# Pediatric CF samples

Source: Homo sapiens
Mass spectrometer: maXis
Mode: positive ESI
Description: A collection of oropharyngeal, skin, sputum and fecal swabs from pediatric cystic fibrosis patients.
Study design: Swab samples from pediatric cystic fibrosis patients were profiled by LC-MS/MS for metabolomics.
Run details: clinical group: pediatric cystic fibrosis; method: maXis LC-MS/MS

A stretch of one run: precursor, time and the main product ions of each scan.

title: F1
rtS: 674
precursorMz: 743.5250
Mass       int
108.0858   5.2
115.0706   5.1
117.0868   12.9
157.1157   7.0
175.1291   21.5
177.1100   6.5
184.0678   6.8
233.1733   11.0
267.1740   5.9
273.1832   6.5
291.2100   6.6
309.2767   100.0
310.2716   7.9
389.2462   6.6
397.3836   6.2
409.2608   6.3
447.2896   17.6
467.3015   5.4
505.3321   7.4
506.3348   9.0
525.3493   5.6
563.3741   9.5
621.4139   9.7
622.4172   5.4
679.4551   7.4
739.5714   8.9
740.5753   8.1
741.5602   15.6
//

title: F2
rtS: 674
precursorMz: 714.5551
Mass       int
101.0568   3.1
121.0951   3.1
135.1087   3.1
161.1263   4.8
213.1684   3.5
221.1486   3.2
227.1982   5.6
283.2623   4.3
307.2586   11.6
309.2765   4.4
323.2579   21.0
324.2611   3.4
339.2669   3.1
339.2900   3.6
357.2731   2.7
401.2288   4.6
421.3513   4.0
427.2475   3.9
431.2760   7.0
643.4730   4.8
710.5996   3.5
711.5353   5.7
711.5955   2.9
712.4786   2.9
712.5093   3.2
712.5461   3.1
712.6257   3.0
714.5553   100.0
//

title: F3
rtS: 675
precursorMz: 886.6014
Mass       int
100.1068   7.3
305.2492   12.6
307.2600   100.0
308.2637   21.3
352.2929   9.7
359.1984   7.3
364.7034   7.8
426.8108   7.4
483.3676   10.6
504.3876   8.9
570.4128   9.5
571.9081   9.2
724.6390   13.5
748.5585   8.1
759.9089   7.0
845.2473   8.8
882.1001   7.0
882.6984   17.7
883.6091   29.8
883.6702   24.7
884.1222   27.0
884.2604   8.5
884.3546   7.2
884.5906   9.5
884.6475   25.1
884.6983   12.3
884.7542   14.0
886.6047   62.8
//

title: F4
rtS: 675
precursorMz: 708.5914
Mass       int
227.1976   100.0
228.1998   10.5
365.1326   22.5
708.5825   55.0
//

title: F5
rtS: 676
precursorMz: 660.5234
Mass       int
227.1970   25.0
307.2603   33.3
308.2645   7.6
309.2766   87.5
310.2791   20.7
311.2903   3.6
321.2367   18.6
323.2522   37.0
324.2548   5.5
337.2728   11.3
338.2758   5.3
359.2549   4.6
379.2795   11.2
657.5071   35.1
658.5048   30.4
660.5233   100.0
//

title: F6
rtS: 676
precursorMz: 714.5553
Mass       int
112.1000   3.2
133.0836   5.7
175.1487   4.3
184.0683   3.7
189.1553   2.7
193.1177   2.9
195.1369   5.4
227.1928   6.0
228.1997   5.5
233.0706   3.2
261.1443   4.1
291.2158   3.0
307.2624   17.8
309.2773   11.4
313.1243   3.9
314.1654   3.1
323.2560   34.4
354.1685   3.7
357.2659   3.2
401.2265   7.5
431.2414   3.2
605.3958   3.2
659.5184   7.6
710.5861   4.9
711.5397   8.5
712.4989   4.6
712.5743   3.9
714.5574   100.0
//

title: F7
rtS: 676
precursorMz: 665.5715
Mass       int
227.1978   89.0
228.2014   14.0
365.1353   4.8
383.2250   5.5
662.5305   4.5
663.5477   100.0
665.5624   13.0
//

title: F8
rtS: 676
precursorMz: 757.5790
Mass       int
137.1101   3.9
151.1058   3.1
184.0693   24.6
185.0735   3.5
227.1989   19.8
228.1999   14.9
250.2613   3.1
306.2437   3.1
307.2590   5.7
308.2521   3.4
308.2779   3.9
329.1814   4.3
337.1018   5.9
365.3371   3.1
391.2008   3.1
411.3578   5.9
419.2469   3.7
445.2299   9.0
453.6988   3.1
460.2612   3.4
753.5419   3.8
753.6088   12.0
754.5090   3.4
754.5738   10.9
754.6027   14.0
755.5506   10.0
755.5908   9.2
757.5764   100.0
//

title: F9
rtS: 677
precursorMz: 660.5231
Mass       int
227.1967   12.7
307.2617   13.5
309.2761   54.4
310.2778   12.6
321.2358   6.3
323.2527   26.8
324.2541   6.9
337.2709   10.8
338.2726   2.3
379.2744   4.1
657.5060   19.1
658.5118   14.0
660.5218   100.0
//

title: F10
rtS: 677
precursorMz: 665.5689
Mass       int
227.1983   69.9
228.2018   4.7
365.1341   5.1
383.2145   4.1
663.5503   100.0
665.5626   16.4
//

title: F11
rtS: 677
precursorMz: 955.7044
Mass       int
87.0404    22.0
99.0770    44.2
115.0696   58.6
157.1189   55.9
159.1334   24.4
175.1288   100.0
185.1159   25.7
186.1177   31.8
215.1428   25.7
215.1624   22.5
233.1746   63.9
244.1656   25.9
273.1886   62.5
291.2145   27.7
293.1976   22.8
302.1967   22.1
302.7088   40.2
309.2258   22.5
445.2797   23.4
447.3103   24.6
465.3420   21.1
505.3253   28.3
523.3764   36.8
563.3726   24.6
679.4529   27.4
795.5534   36.6
947.6951   25.6
955.7161   98.7
//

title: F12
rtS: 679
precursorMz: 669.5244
Mass       int
111.0749   1.5
151.1048   1.5
163.1410   1.7
227.1986   5.4
228.2001   2.6
229.2066   2.6
280.2580   2.0
283.2588   1.9
307.2612   2.7
308.2638   1.7
309.2649   1.7
323.2007   1.7
323.2537   7.9
325.1950   7.9
337.1077   1.7
365.1357   5.3
366.1353   2.7
383.2222   2.5
385.2342   4.0
387.2451   6.8
388.2417   1.9
411.2472   1.7
533.4203   2.1
604.4308   1.9
665.5692   2.5
666.5411   3.9
667.4897   5.0
669.5230   100.0
//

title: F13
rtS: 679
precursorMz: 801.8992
Mass       int
99.0758    15.6
115.0698   25.4
117.0873   43.0
157.1194   45.2
159.1332   17.7
175.1288   100.0
186.1197   18.1
215.1587   17.5
233.1732   45.0
234.1731   16.2
244.1617   16.0
291.2151   22.5
337.1025   19.9
389.2485   19.0
438.2861   14.1
447.2968   29.2
467.3049   16.9
505.3421   16.0
525.3403   24.6
563.3715   14.8
621.4137   21.0
679.4636   23.1
737.4992   37.8
795.5463   31.9
796.5433   15.3
798.5427   16.7
799.5772   14.1
799.6198   19.6
//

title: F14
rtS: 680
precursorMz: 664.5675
Mass       int
227.1981   100.0
228.2025   10.0
365.1340   6.4
661.5287   6.7
//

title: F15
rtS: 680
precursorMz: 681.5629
Mass       int
283.2605   3.8
284.2672   2.2
337.1030   18.8
338.1115   5.5
361.2338   3.2
365.1335   55.1
366.1385   12.4
367.1394   2.3
401.2329   3.2
678.5366   4.7
679.5457   18.1
681.5643   100.0
//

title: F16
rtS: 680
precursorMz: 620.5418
Mass       int
227.1980   100.0
228.2010   18.4
307.1892   10.6
319.1865   6.6
//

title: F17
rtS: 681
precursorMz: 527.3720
Mass       int
89.0477    2.3
105.0330   2.2
111.0769   4.1
119.0988   3.7
125.0911   3.3
227.1935   2.4
235.2017   4.4
243.1345   53.1
243.7482   2.6
244.1648   4.7
339.2643   3.5
405.3118   2.6
507.3635   2.6
524.4324   6.4
525.5220   3.3
527.3681   100.0
//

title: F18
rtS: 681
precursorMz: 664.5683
Mass       int
227.1984   100.0
228.2006   12.0
365.1379   4.3
//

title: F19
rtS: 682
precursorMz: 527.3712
Mass       int
95.0821    3.3
153.0864   3.7
164.1120   3.8
215.1095   3.8
243.0703   3.6
243.1308   65.9
244.1355   4.2
245.1461   3.4
343.2275   3.3
383.3171   4.6
405.3359   4.4
524.4413   8.9
525.4518   6.2
527.3694   100.0
//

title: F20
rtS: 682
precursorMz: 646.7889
Mass       int
101.0948   13.8
115.0717   41.8
117.0862   52.6
157.1212   26.7
175.1294   100.0
186.1202   54.2
233.1696   36.3
234.1785   15.7
273.1825   15.2
291.2126   27.1
307.2602   15.2
313.1952   14.4
331.2103   23.7
337.1030   49.4
342.2192   15.3
389.2496   85.0
438.2865   20.7
447.2934   50.3
448.2888   17.9
503.3159   20.2
505.3345   60.1
506.3320   17.5
525.3477   21.3
563.3785   39.1
621.4206   62.5
623.4279   13.5
643.5084   15.1
644.4597   16.0
//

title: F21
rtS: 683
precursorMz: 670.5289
Mass       int
86.0846    3.5
95.0809    3.3
134.9953   3.3
151.1069   4.3
217.1222   4.3
233.0743   8.1
307.2594   7.2
323.1931   4.6
323.2563   8.7
325.1989   12.2
326.2010   3.4
359.1676   4.0
365.1375   8.6
366.1336   6.8
366.1657   3.6
383.2236   4.3
387.1800   4.0
387.2126   3.6
387.2559   9.0
388.2622   5.2
389.2326   15.4
403.2686   3.8
413.2980   3.7
607.4620   3.9
648.1001   8.2
667.5042   12.5
668.5004   7.4
670.5308   100.0
//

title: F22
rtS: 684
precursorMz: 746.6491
Mass       int
184.0680   6.1
309.2761   100.0
310.2793   16.7
496.8352   4.0
679.4787   4.6
743.5466   5.2
744.5768   5.2
744.8470   11.6
746.6390   5.9
//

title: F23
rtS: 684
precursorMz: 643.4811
Mass       int
99.0761    21.8
115.0711   26.0
117.0877   53.9
157.1174   26.8
175.1316   54.6
185.1134   14.2
186.1221   36.1
215.1455   23.5
233.1710   100.0
244.1585   12.6
273.1851   27.4
289.1974   15.4
291.2143   27.6
313.1943   22.7
389.2484   54.2
445.2711   11.2
447.2912   66.0
448.2966   17.7
467.3119   15.4
487.3268   13.1
503.3209   12.3
505.3362   47.7
563.3729   53.0
564.3778   11.9
621.4200   22.2
622.4132   17.3
639.5401   15.4
641.5159   28.3
//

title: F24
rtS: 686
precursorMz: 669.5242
Mass       int
89.0538    2.0
181.1139   2.1
193.1132   1.5
227.1962   6.6
228.1976   5.0
307.2581   7.9
319.2616   1.4
323.2533   1.6
325.1953   5.2
326.1929   1.8
359.1917   1.9
365.1348   12.5
383.2223   1.5
384.2187   1.5
385.2282   1.6
387.2519   4.4
389.2245   1.7
413.3058   1.9
599.4554   3.9
600.4543   3.3
603.4412   2.5
607.4594   3.0
608.4819   1.6
648.4323   2.5
666.5643   4.0
667.4844   5.4
667.5322   2.9
669.5251   100.0
//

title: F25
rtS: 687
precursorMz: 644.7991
Mass       int
108.0816   22.4
115.0702   34.0
117.0870   56.0
157.1190   38.6
175.1286   71.5
186.1207   39.6
215.1451   18.8
233.1700   100.0
255.1537   18.5
273.1847   26.6
291.2146   50.8
331.2050   26.9
349.2514   18.2
389.2508   61.4
390.2556   20.7
438.2803   24.0
438.7886   18.5
447.2903   76.2
448.2918   35.1
467.3043   27.9
487.3230   17.3
496.3184   24.4
503.3183   16.6
505.3333   66.9
525.3436   18.2
563.3721   50.8
621.4127   53.6
622.4133   23.0
//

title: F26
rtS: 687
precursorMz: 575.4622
Mass       int
161.1252   5.3
181.0785   5.4
195.1216   5.8
227.1971   100.0
228.1965   22.4
261.1102   7.4
261.1414   4.7
289.1782   4.1
319.2210   12.7
337.1002   20.8
365.1314   7.1
573.4533   5.2
575.4601   72.6
//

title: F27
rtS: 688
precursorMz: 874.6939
Mass       int
227.1948   4.4
269.1859   4.4
277.2114   4.2
305.2462   100.0
306.2464   24.9
307.2569   5.8
337.0954   5.4
679.4680   4.9
871.6265   4.2
871.6819   4.4
872.6386   5.8
874.6933   37.5
//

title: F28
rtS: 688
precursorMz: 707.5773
Mass       int
227.1958   16.0
228.2019   4.2
309.2747   9.2
310.2791   7.0
311.2880   6.2
365.1329   51.7
366.1354   11.8
427.2128   2.4
637.4810   3.3
704.5287   3.1
705.5411   3.0
707.5751   100.0
//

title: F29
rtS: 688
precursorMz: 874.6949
Mass       int
107.0784   5.0
117.0860   5.7
123.0385   5.0
149.1336   5.7
175.1292   6.7
197.1481   7.1
223.1145   5.1
269.2131   5.5
287.2340   5.6
305.2444   100.0
306.2499   14.7
314.2657   5.2
315.2881   12.3
334.2877   6.8
337.1022   8.7
365.1381   8.5
373.2906   5.9
419.3738   5.0
437.3234   14.6
530.4252   6.8
599.4547   10.4
808.5836   5.0
810.5964   5.6
844.5282   5.1
871.6550   16.6
871.7354   5.2
872.6290   10.4
874.6917   40.8
//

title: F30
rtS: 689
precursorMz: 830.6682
Mass       int
161.1328   4.0
177.1079   6.5
271.2610   4.2
305.2454   100.0
305.3260   4.1
306.2490   15.5
309.2759   11.4
310.2815   5.9
337.1049   13.5
337.2592   4.4
349.2741   5.2
419.2352   5.6
471.3474   4.4
686.5184   4.2
826.6556   4.7
827.5934   7.3
828.6051   8.0
828.6707   10.8
830.6653   27.7
//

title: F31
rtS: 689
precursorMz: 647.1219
Mass       int
115.0713   19.9
117.0868   55.3
157.0991   19.5
157.1206   31.8
175.1293   64.0
186.1214   77.6
215.1421   25.1
233.1715   68.5
244.1627   30.3
273.1832   17.1
291.2149   21.9
313.1970   18.1
331.2105   25.9
337.1028   100.0
380.2422   17.7
389.2502   62.1
390.2496   16.1
409.2637   27.1
438.2896   21.5
447.2904   81.3
448.2963   20.6
467.3095   17.2
505.3344   65.2
506.3364   22.3
563.3745   55.2
564.3782   16.3
621.4168   56.9
645.4834   15.9
//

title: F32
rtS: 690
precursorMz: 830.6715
Mass       int
109.0976   5.6
127.1408   4.2
133.0820   4.1
149.1303   6.3
177.1091   9.0
195.1270   5.9
226.9497   6.9
288.2359   4.6
305.2449   100.0
306.2460   27.4
307.2602   9.6
309.2737   7.0
692.5693   4.5
826.6437   5.2
827.5914   4.5
827.6612   7.7
828.5890   4.8
830.6794   23.2
//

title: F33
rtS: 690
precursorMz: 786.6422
Mass       int
117.0855   6.1
121.0935   5.2
175.1344   5.6
184.0690   18.5
206.1425   4.5
251.1517   4.2
305.2462   100.0
306.2500   12.5
307.2550   11.9
309.2769   11.5
337.1023   7.6
338.1011   5.5
445.2307   7.9
487.2903   4.0
501.2774   4.3
590.5624   4.0
608.5511   6.3
661.4689   4.0
782.6170   4.1
783.5660   4.6
783.6284   4.9
784.5895   8.1
784.6385   12.9
786.6461   20.4
//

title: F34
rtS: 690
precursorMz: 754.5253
Mass       int
95.0819    7.4
97.0969    8.0
197.1254   6.9
221.1360   6.2
271.2426   7.4
283.2567   5.5
305.2455   10.2
307.2627   100.0
308.2615   22.8
337.2729   10.1
351.2718   5.9
361.2683   18.0
363.2558   5.8
379.2550   9.2
397.3864   5.9
411.3563   7.5
447.2831   8.5
537.3534   5.5
567.4454   6.2
576.5228   7.2
609.4772   7.4
610.4772   5.7
750.5458   7.4
751.4886   5.5
751.5417   21.1
751.6036   45.9
752.4739   7.6
752.6163   33.6
//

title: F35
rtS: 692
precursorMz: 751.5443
Mass       int
115.0715   10.3
123.1121   7.2
133.0814   7.2
159.1347   7.0
186.1219   9.1
207.1372   6.9
226.1467   6.7
233.1734   7.4
281.1511   7.0
283.2611   8.6
305.2403   16.4
307.2612   100.0
308.2605   11.5
309.2803   27.8
342.2247   7.5
351.2847   8.5
371.2285   7.5
392.2894   9.3
403.2424   7.2
415.2997   7.6
437.2337   7.7
439.3308   9.2
447.3004   7.7
681.5093   8.2
695.4564   7.8
747.5699   23.4
748.5755   26.9
749.5493   21.1
//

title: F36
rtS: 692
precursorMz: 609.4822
Mass       int
119.0832   7.3
131.0816   9.3
148.1148   7.0
149.1287   7.6
159.1176   9.6
213.1858   7.6
235.1478   7.7
265.2563   7.6
299.1595   19.4
300.1585   14.6
307.2672   7.8
309.2812   8.8
311.2908   8.3
323.2527   34.0
324.2581   15.6
327.1880   12.2
327.2242   100.0
328.2342   12.4
329.2004   10.7
329.2408   7.4
365.1292   9.8
425.3917   8.7
447.3047   7.1
606.5101   29.9
607.4239   12.2
607.4642   22.1
607.5061   27.7
609.4836   43.0
//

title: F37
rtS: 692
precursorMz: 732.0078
Mass       int
161.1102   5.0
175.1288   5.3
177.1091   6.0
245.1412   4.4
283.2625   27.2
297.2773   4.2
307.2617   100.0
308.2638   35.0
309.2725   11.1
323.2516   4.7
337.2775   5.4
395.3208   4.3
395.3683   4.4
414.3113   6.0
508.3039   4.2
621.9898   5.1
727.4203   6.5
728.5530   5.1
729.5397   22.5
732.0120   7.6
//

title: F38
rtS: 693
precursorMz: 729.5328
Mass       int
307.2609   100.0
308.2638   21.4
309.2724   13.1
310.2875   6.6
323.2699   5.4
337.2665   5.9
351.2876   5.1
414.2969   7.6
587.5343   6.0
658.5105   5.9
659.4758   5.5
659.5247   8.1
660.5212   6.3
665.5127   4.7
725.5964   16.4
726.5194   6.6
726.5907   25.1
727.5752   23.1
727.6312   7.9
729.5367   17.5
//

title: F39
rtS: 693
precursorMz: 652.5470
Mass       int
245.2226   9.7
263.2335   10.4
265.2500   7.2
337.1024   100.0
337.2682   9.9
338.1016   21.1
339.2873   19.0
585.4433   7.9
648.7742   5.8
649.1057   11.4
649.4521   8.8
//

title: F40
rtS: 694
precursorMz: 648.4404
Mass       int
117.0852   22.5
157.0979   9.8
157.1207   9.7
175.1297   21.1
186.1208   16.7
233.1726   20.7
244.1629   7.4
307.2653   11.7
313.1969   9.7
337.1031   100.0
338.1084   7.6
380.2462   13.3
389.2531   22.1
409.2627   23.6
438.2812   8.1
447.2906   20.1
448.2937   8.0
467.3108   9.1
487.3290   11.2
496.3333   8.4
505.3344   25.5
506.3345   8.4
563.3780   19.5
564.3812   8.0
621.4130   17.5
622.4252   7.6
645.5060   14.4
648.4420   64.6
//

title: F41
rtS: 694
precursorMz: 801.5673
Mass       int
117.0856   32.3
118.0912   11.1
157.1165   15.1
175.1310   100.0
215.1405   28.8
233.1709   39.7
247.8264   11.0
251.1885   10.6
267.1754   13.5
273.1880   16.3
291.2120   28.1
307.2586   23.2
308.2684   19.0
309.2773   41.8
349.2614   17.9
398.2745   11.5
447.2921   28.3
467.2989   15.4
496.3318   11.6
505.3396   19.7
523.3738   13.7
525.3493   14.7
621.4177   12.1
679.4764   20.0
735.5517   13.2
795.5539   18.6
796.5532   16.6
799.5823   20.8
//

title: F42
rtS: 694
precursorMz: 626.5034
Mass       int
169.0888   4.8
177.0901   5.2
195.1013   4.9
243.2238   3.8
271.2378   3.9
280.2473   4.4
283.1675   5.0
307.2562   8.0
308.2619   6.9
313.2846   5.8
315.2020   4.6
317.1673   24.8
318.1698   4.2
323.2589   5.1
324.2694   4.4
327.2313   5.4
328.2241   6.9
343.2221   8.9
345.2001   7.5
345.2349   36.2
346.2414   10.7
371.2600   5.2
393.2188   4.0
465.2814   3.9
623.4820   5.1
623.5248   6.6
624.5228   5.1
626.5012   100.0
//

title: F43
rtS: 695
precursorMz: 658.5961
Mass       int
309.2760   100.0
310.2807   21.0
//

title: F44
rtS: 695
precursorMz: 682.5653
Mass       int
111.0755   3.0
111.1121   2.3
123.0736   2.7
123.1119   2.8
138.0965   2.4
152.1107   2.9
187.1225   2.5
234.1153   2.3
282.2758   2.5
283.2641   2.2
285.2645   3.8
307.2609   8.2
311.2903   3.1
333.2498   2.9
337.1072   14.5
337.2716   2.5
338.1106   4.6
361.2428   3.8
365.1341   42.5
366.1353   12.7
367.1352   2.6
367.1795   3.0
376.2514   2.7
401.2305   4.5
611.4691   3.5
679.5371   8.8
680.5599   11.6
682.5640   100.0
//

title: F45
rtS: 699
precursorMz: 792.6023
Mass       int
93.0637    7.2
115.0782   6.5
117.0878   7.2
133.0798   10.2
151.1092   6.9
184.0751   8.0
215.1502   7.3
225.1951   6.3
251.1609   6.2
273.1783   7.6
283.2578   12.0
284.2648   8.7
299.1217   6.0
307.2578   22.7
309.1660   6.9
309.2742   55.4
310.2785   34.0
351.2237   6.1
351.2859   6.2
366.1358   6.3
373.2739   7.2
389.2487   6.3
429.2409   6.0
621.4229   6.9
637.8057   7.6
732.7907   6.7
790.6076   10.3
792.6052   100.0
//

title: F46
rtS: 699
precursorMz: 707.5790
Mass       int
133.0833   1.3
283.2557   1.4
307.2629   1.9
309.2787   6.2
310.2806   9.3
311.2914   1.9
365.1341   22.2
366.1327   4.7
637.4780   30.6
638.4844   15.6
639.4844   4.7
640.4880   1.4
704.5625   5.6
705.4726   1.3
707.5778   100.0
//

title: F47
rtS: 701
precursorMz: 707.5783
Mass       int
195.1255   1.1
269.2563   1.3
307.2609   2.5
309.2782   4.7
310.2769   4.4
311.2913   3.8
312.2909   1.8
337.2723   1.3
365.1331   17.3
366.1364   3.6
637.4803   25.9
638.4845   12.2
639.4855   4.1
703.5519   1.1
704.5540   6.3
705.5601   3.6
707.5776   100.0
//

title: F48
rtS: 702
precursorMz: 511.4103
Mass       int
152.0643   4.5
227.1365   100.0
228.1388   19.9
256.2587   6.8
308.2722   5.5
511.4113   30.4
//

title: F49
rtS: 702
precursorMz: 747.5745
Mass       int
91.0511    2.6
144.0730   2.8
166.0868   3.0
184.0720   7.9
213.1655   2.5
261.1188   2.8
305.2481   7.7
306.2465   10.1
307.2500   2.7
307.2711   4.5
308.2664   3.5
309.2751   49.8
310.2803   14.2
311.2850   3.9
319.1873   2.5
337.0973   3.1
338.1064   3.1
347.1840   2.6
467.2742   2.7
481.2496   2.7
525.3014   3.4
743.5512   3.1
744.5526   5.4
745.4984   2.8
745.5402   2.8
745.6113   3.7
745.6643   2.8
747.5764   100.0
//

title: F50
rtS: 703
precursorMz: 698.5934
Mass       int
121.0994   4.8
173.1322   4.8
183.1327   5.3
283.2649   5.5
305.2455   88.7
306.2448   18.2
307.2591   8.9
309.2752   100.0
310.2851   5.2
335.2086   4.2
401.2186   5.0
413.2581   15.6
637.4749   8.0
695.4558   5.2
695.5203   9.9
695.5804   7.2
696.5284   4.6
696.8010   4.2
//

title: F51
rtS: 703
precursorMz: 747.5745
Mass       int
121.0903   1.9
133.0789   2.7
135.1139   2.1
137.0991   2.3
141.1582   3.3
149.0915   2.3
177.1567   1.6
184.0765   1.9
210.1389   1.9
215.1744   2.3
305.2497   5.3
306.2408   5.1
307.2527   3.0
309.2770   38.1
310.2798   8.3
337.1021   4.0
349.1821   2.2
357.2633   1.8
385.4655   1.9
396.3096   1.8
408.3370   1.9
503.3327   2.0
610.4160   1.8
743.5687   1.7
743.5989   1.7
744.5184   2.2
745.5766   5.4
747.5720   100.0
//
